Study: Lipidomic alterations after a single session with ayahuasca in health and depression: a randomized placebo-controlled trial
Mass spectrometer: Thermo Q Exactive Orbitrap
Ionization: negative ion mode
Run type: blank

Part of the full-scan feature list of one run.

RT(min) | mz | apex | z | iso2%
0.45 | 202.0263 | 6.1e4 | - | -
0.46 | 766.6896 | 1.1e5 | 1 | -
0.46 | 257.1032 | 7.6e4 | - | -
0.46 | 410.8168 | 6.3e4 | - | -
0.47 | 393.9042 | 3.6e5 | 1 | -
0.47 | 125.9001 | 1.8e5 | - | -
0.47 | 408.9331 | 1.3e5 | - | -
0.47 | 172.9501 | 1.1e5 | - | -
0.47 | 213.0770 | 7.5e4 | - | -
0.48 | 688.7129 | 1.4e5 | - | -
0.48 | 210.9393 | 1.0e5 | - | -
0.48 | 296.9199 | 8.7e4 | - | -
0.48 | 111.0200 | 8.2e4 | - | -
0.48 | 354.9461 | 6.0e4 | - | -
0.48 | 297.9171 | 5.9e4 | - | -
0.49 | 512.8384 | 1.4e5 | - | -
0.49 | 519.2401 | 1.0e5 | - | -
0.49 | 379.0551 | 8.8e4 | - | -
0.49 | 203.0233 | 6.3e4 | - | -
0.49 | 283.1552 | 5.8e4 | - | -
0.51 | 547.8631 | 2.5e5 | 1 | -
0.51 | 225.1133 | 8.3e4 | - | -
0.52 | 551.7685 | 1.5e5 | - | -
0.52 | 452.8729 | 1.2e5 | - | -
0.52 | 625.8400 | 8.2e4 | - | -
0.52 | 574.8032 | 6.8e4 | - | -
0.52 | 217.0717 | 6.1e4 | - | -
0.53 | 629.7460 | 1.6e5 | - | -
0.53 | 470.8282 | 9.2e4 | - | -
0.53 | 573.8049 | 8.7e4 | - | -
0.53 | 382.0294 | 8.6e4 | - | -
0.53 | 227.1289 | 7.9e4 | - | -
0.53 | 347.1711 | 6.8e4 | - | -
0.53 | 225.1496 | 6.2e4 | - | -
0.54 | 451.8751 | 2.0e5 | - | -
0.54 | 376.9440 | 1.3e5 | - | -
0.54 | 230.9347 | 1.0e5 | - | -
0.54 | 529.8521 | 8.0e4 | - | -
0.54 | 632.7719 | 6.3e4 | - | -
0.54 | 261.1344 | 6.0e4 | - | -
